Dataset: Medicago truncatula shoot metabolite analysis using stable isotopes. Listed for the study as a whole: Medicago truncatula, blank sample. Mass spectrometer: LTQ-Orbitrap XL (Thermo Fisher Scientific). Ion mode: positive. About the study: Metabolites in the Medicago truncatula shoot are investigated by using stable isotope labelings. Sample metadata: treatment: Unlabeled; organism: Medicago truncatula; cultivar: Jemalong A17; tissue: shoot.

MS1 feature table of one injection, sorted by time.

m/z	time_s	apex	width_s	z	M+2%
481.330	3035	4.8e5	28	1	5
939.550	3037	3.2e5	30	1	22
985.385	3039	1.1e5	14	1	-
714.508	3040	1.3e5	464	1	-
496.422	3040	9.9e4	12	-	-
479.314	3042	2.1e5	10	1	-
495.288	3045	1.3e5	10	1	-
133.061	3045	1.2e5	12	-	-
975.567	3047	1.0e5	22	1	-
452.395	3047	9.6e4	12	1	17
701.411	3049	1.2e5	14	-	-
471.247	3051	1.0e5	10	-	-
408.369	3053	1.1e5	12	1	-
468.333	3055	1.3e5	12	1	-
754.512	3057	1.9e5	16	1	16
731.436	3057	1.3e5	18	1	-
607.293	3059	1.2e5	24	1	-
133.061	3065	2.1e5	8	-	-
701.411	3065	1.8e5	8	1	-
685.437	3065	1.6e5	69	1	-
711.521	3065	1.1e5	65	1	-
759.410	3067	1.1e5	8	1	-
743.436	3069	2.9e5	14	1	11
766.512	3071	4.7e5	16	1	10
908.409	3071	1.3e5	12	1	-
738.480	3071	1.0e5	14	1	-
736.545	3073	2.3e5	90	1	14
764.545	3073	1.5e5	701	-	-
663.455	3073	1.1e5	93	1	-
438.271	3073	1.0e5	286	-	-
504.406	3083	2.4e5	14	1	-
133.061	3085	2.0e5	8	-	-
701.411	3085	1.8e5	8	1	-
1019.220	3085	1.1e5	8	1	63
468.333	3087	1.0e5	16	-	-
415.044	3089	1.2e5	19	1	43
482.297	3089	1.1e5	282	-	-
718.621	3091	4.2e5	171	-	-
763.519	3093	1.1e5	81	-	-
280.264	3097	2.1e5	12	1	-
